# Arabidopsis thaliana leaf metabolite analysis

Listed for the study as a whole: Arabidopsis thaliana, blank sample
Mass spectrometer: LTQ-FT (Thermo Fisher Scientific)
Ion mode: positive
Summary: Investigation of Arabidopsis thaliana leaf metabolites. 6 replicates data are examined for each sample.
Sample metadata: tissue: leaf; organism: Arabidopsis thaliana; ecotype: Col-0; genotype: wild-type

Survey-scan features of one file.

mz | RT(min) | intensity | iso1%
1125.629 | 20.76 | 8.3e3 | -
376.031 | 20.76 | 8.1e3 | -
810.387 | 20.80 | 6.3e3 | -
249.206 | 20.82 | 2.0e4 | -
311.995 | 20.85 | 2.4e4 | -
378.039 | 20.85 | 1.4e4 | -
540.612 | 20.88 | 9.1e3 | -
309.004 | 20.92 | 1.4e4 | -
1101.644 | 20.92 | 1.4e4 | -
953.437 | 20.94 | 1.3e4 | -
1104.703 | 20.94 | 1.0e4 | -
249.206 | 20.97 | 2.1e4 | -
609.263 | 20.97 | 6.7e3 | -
365.121 | 21.00 | 1.7e4 | -
540.612 | 21.11 | 1.5e4 | -
236.184 | 21.21 | 2.7e4 | -
271.188 | 21.21 | 1.6e4 | -
1139.651 | 21.21 | 1.2e4 | -
1120.728 | 21.24 | 2.1e4 | -
1146.753 | 21.26 | 2.0e4 | 60
236.184 | 21.29 | 1.6e4 | -
1140.654 | 21.29 | 1.3e4 | -
1125.632 | 21.29 | 7.4e3 | -
1126.687 | 21.31 | 2.6e4 | -
540.947 | 21.31 | 1.2e4 | -
609.264 | 21.32 | 1.1e4 | -
1101.644 | 21.32 | 1.0e4 | 70
309.004 | 21.44 | 9.0e3 | -
556.239 | 21.49 | 2.6e4 | -
811.920 | 21.49 | 1.5e4 | -
810.889 | 21.49 | 7.3e3 | -
561.194 | 21.50 | 1.9e4 | -
249.206 | 21.57 | 1.7e4 | -
236.184 | 21.60 | 2.8e4 | -
379.038 | 21.61 | 1.7e4 | -
1140.654 | 21.61 | 1.1e4 | -
378.028 | 21.61 | 6.4e3 | -
540.612 | 21.67 | 1.1e4 | -
609.290 | 21.69 | 1.4e4 | -
953.428 | 21.72 | 1.5e4 | -
1147.756 | 21.72 | 8.6e3 | -
810.887 | 21.72 | 6.5e3 | -
1139.653 | 21.73 | 1.2e4 | -
609.264 | 21.73 | 9.2e3 | -
307.995 | 21.75 | 7.1e3 | -
310.000 | 21.79 | 1.2e4 | -
548.037 | 21.81 | 3.3e4 | -
1146.754 | 21.81 | 1.8e4 | -
1104.708 | 21.81 | 1.3e4 | -
414.153 | 21.84 | 3.8e4 | -
513.141 | 21.84 | 2.6e4 | -
1042.202 | 21.84 | 2.5e4 | -
377.041 | 21.87 | 1.7e4 | -
1057.473 | 21.88 | 3.8e4 | 82
516.087 | 21.88 | 1.5e4 | -
1102.646 | 22.02 | 9.6e3 | -
249.206 | 22.07 | 1.9e4 | -
271.188 | 22.07 | 1.3e4 | -
318.118 | 22.08 | 2.7e4 | -
323.073 | 22.08 | 1.6e4 | -
236.185 | 22.14 | 6.8e3 | -
249.206 | 22.16 | 1.4e4 | -
376.031 | 22.19 | 7.1e3 | -
249.206 | 22.22 | 1.8e4 | -
811.919 | 22.22 | 1.8e4 | -
378.039 | 22.25 | 1.3e4 | -
609.264 | 22.25 | 6.8e3 | -
810.889 | 22.27 | 9.8e3 | -
1125.627 | 22.28 | 8.1e3 | -
249.206 | 22.33 | 1.8e4 | -
309.004 | 22.33 | 1.4e4 | -
380.032 | 22.34 | 3.5e4 | -
236.184 | 22.34 | 3.1e4 | -
1146.755 | 22.34 | 1.1e4 | -
1124.626 | 22.39 | 2.3e4 | -
367.160 | 22.39 | 2.2e4 | -
953.434 | 22.40 | 1.7e4 | -
378.040 | 22.40 | 1.1e4 | -
236.184 | 22.42 | 2.4e4 | -
810.384 | 22.45 | 1.1e4 | -
609.290 | 22.46 | 1.5e4 | -
376.031 | 22.46 | 8.6e3 | -
811.919 | 22.48 | 1.8e4 | -
249.206 | 22.48 | 1.7e4 | -
810.889 | 22.51 | 8.9e3 | -
609.264 | 22.54 | 8.5e3 | -
311.995 | 22.59 | 2.6e4 | -
1140.656 | 22.59 | 1.1e4 | -
378.028 | 22.62 | 6.3e3 | -
702.296 | 22.63 | 2.2e4 | -
757.219 | 22.65 | 1.6e4 | -
810.387 | 22.66 | 9.2e3 | -
236.184 | 22.68 | 2.9e4 | -
249.206 | 22.69 | 1.9e4 | -
609.290 | 22.69 | 1.9e4 | -
378.039 | 22.69 | 1.2e4 | -
235.184 | 22.69 | 6.0e3 | -
1126.688 | 22.77 | 3.1e4 | -
249.087 | 22.77 | 2.6e4 | -
309.004 | 22.81 | 9.5e3 | -
1125.630 | 22.83 | 1.3e4 | -
1102.645 | 22.83 | 9.3e3 | -
249.201 | 22.83 | 5.4e3 | -
1146.752 | 22.84 | 1.3e4 | -
609.291 | 22.86 | 1.6e4 | -
540.612 | 22.87 | 1.9e4 | -
249.206 | 22.94 | 1.7e4 | -
1097.351 | 23.00 | 1.6e4 | -
376.042 | 23.00 | 1.3e4 | -
609.264 | 23.01 | 9.9e3 | -
1139.652 | 23.03 | 2.1e4 | -
1223.441 | 23.04 | 1.5e4 | -
1104.702 | 23.04 | 1.0e4 | -
1070.510 | 23.06 | 1.8e4 | -
1123.624 | 23.07 | 3.0e4 | -
810.888 | 23.07 | 6.6e3 | -
310.000 | 23.12 | 1.0e4 | -
953.106 | 23.24 | 1.5e4 | -
1034.446 | 23.25 | 2.9e4 | -
968.076 | 23.27 | 2.1e4 | -
378.029 | 23.27 | 7.6e3 | -
839.154 | 23.28 | 3.8e4 | 38
1057.343 | 23.28 | 3.4e4 | 65
544.014 | 23.28 | 2.7e4 | -
1343.351 | 23.28 | 2.5e4 | 80
471.050 | 23.28 | 2.5e4 | -
818.175 | 23.28 | 2.3e4 | -
449.068 | 23.30 | 3.3e4 | -
914.157 | 23.31 | 2.2e4 | -
207.059 | 23.31 | 1.6e4 | -
483.121 | 23.31 | 1.6e4 | -
488.077 | 23.33 | 1.2e4 | -
1034.948 | 23.35 | 3.6e4 | 64
1120.730 | 23.35 | 2.1e4 | -
249.206 | 23.35 | 2.0e4 | -
467.098 | 23.35 | 1.9e4 | -
1146.753 | 23.35 | 1.5e4 | -
369.115 | 23.36 | 3.1e4 | -
207.059 | 23.38 | 1.7e4 | -
378.039 | 23.41 | 1.6e4 | -
369.105 | 23.41 | 1.3e4 | -
1147.758 | 23.41 | 1.3e4 | -
391.093 | 23.42 | 2.5e4 | -
311.995 | 23.42 | 2.3e4 | -
1104.706 | 23.42 | 1.2e4 | -
1101.643 | 23.45 | 1.0e4 | -
376.032 | 23.48 | 7.8e3 | -
378.039 | 23.71 | 1.1e4 | -
810.387 | 23.73 | 9.5e3 | -
540.947 | 23.73 | 8.9e3 | -
1146.754 | 23.74 | 1.3e4 | -
838.384 | 23.76 | 2.0e4 | -
249.206 | 23.80 | 2.1e4 | -
431.115 | 23.85 | 2.7e4 | -
376.042 | 23.88 | 1.6e4 | -
379.038 | 23.91 | 1.8e4 | -
1147.758 | 23.97 | 1.2e4 | -
688.194 | 23.97 | 1.1e4 | -
953.430 | 23.98 | 2.0e4 | -
556.238 | 23.98 | 1.9e4 | -
1101.643 | 24.03 | 9.5e3 | -
376.042 | 24.05 | 1.4e4 | -
378.039 | 24.06 | 1.8e4 | -
376.031 | 24.06 | 8.5e3 | -
236.184 | 24.08 | 2.5e4 | -
540.612 | 24.08 | 1.5e4 | -
235.177 | 24.11 | 1.7e4 | -
249.206 | 24.14 | 2.6e4 | -
1146.753 | 24.14 | 1.6e4 | -
1118.669 | 24.15 | 7.2e3 | -
611.287 | 24.17 | 9.8e3 | -
249.207 | 24.17 | 7.3e3 | -
309.004 | 24.20 | 1.1e4 | -
378.028 | 24.20 | 8.1e3 | -
1009.833 | 24.21 | 2.0e4 | -
607.265 | 24.23 | 8.1e3 | -
1104.706 | 24.23 | 6.2e3 | -
810.386 | 24.27 | 8.1e3 | -
271.188 | 24.29 | 1.8e4 | -
1139.651 | 24.30 | 1.6e4 | -
236.184 | 24.34 | 2.5e4 | -
249.206 | 24.35 | 1.4e4 | -
1102.649 | 24.35 | 8.7e3 | -
1125.629 | 24.37 | 7.8e3 | -
378.040 | 24.38 | 1.1e4 | -
497.224 | 24.40 | 3.1e4 | -
1140.655 | 24.41 | 1.4e4 | -
404.228 | 24.43 | 1.7e4 | -
311.001 | 24.46 | 1.0e4 | -
811.919 | 24.50 | 1.8e4 | -
810.387 | 24.52 | 8.4e3 | -
377.041 | 24.53 | 2.2e4 | -
705.236 | 24.55 | 2.9e4 | -
308.003 | 24.58 | 1.3e4 | -
1140.657 | 24.59 | 1.1e4 | -
609.264 | 24.61 | 1.0e4 | -
236.184 | 24.66 | 2.4e4 | -
609.290 | 24.69 | 1.5e4 | -
1125.630 | 24.73 | 8.8e3 | -
1101.641 | 24.73 | 7.1e3 | -
